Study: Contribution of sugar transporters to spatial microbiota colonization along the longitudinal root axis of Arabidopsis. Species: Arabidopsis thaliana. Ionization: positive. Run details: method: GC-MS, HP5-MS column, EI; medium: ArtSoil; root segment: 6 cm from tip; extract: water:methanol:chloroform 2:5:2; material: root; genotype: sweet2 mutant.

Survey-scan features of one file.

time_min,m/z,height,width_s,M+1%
12.28,108.0,4.9e3,2,-
12.28,82.1,4.6e3,2,-
12.28,91.0,3.9e3,2,-
12.28,81.0,3.7e3,2,-
12.28,122.0,2.9e3,2,-
12.28,93.0,2.8e3,3,-
12.28,62.0,2.1e3,2,-
12.28,61.0,1.6e4,2,-
12.28,110.1,9.3e3,2,15
12.28,138.1,8.9e3,2,12
12.28,185.1,8.5e3,2,18
12.28,266.1,4.2e3,2,-
12.28,136.0,3.6e3,2,18
12.28,94.0,3.6e3,2,-
12.28,221.0,2.9e3,2,-
12.28,281.0,2.9e3,2,-
12.28,170.1,2.8e3,3,-
12.28,67.0,2.7e3,3,-
12.28,267.1,2.1e3,2,-
12.28,97.0,4.3e3,2,-
12.28,95.0,2.8e3,2,-
12.32,180.0,2.4e3,2,19
12.33,142.0,2.1e3,2,-
12.33,305.1,2.8e3,2,26
12.33,100.0,7.5e3,2,-
12.33,114.0,5.6e3,1,-
12.33,213.1,5.6e3,2,-
12.33,304.1,4.2e3,1,-
12.33,116.0,3.7e3,2,-
12.33,420.2,3.3e3,2,36
12.33,146.1,2.7e3,9,-
12.33,215.1,2.7e3,2,-
12.33,203.0,2.6e3,2,-
12.34,231.1,1.4e4,1,27
12.34,303.2,1.1e4,1,-
12.34,218.1,9.9e3,2,22
12.34,217.1,8.1e3,2,-
12.34,172.1,6.9e3,1,-
12.34,141.0,4.6e3,2,-
12.34,214.1,2.8e3,2,-
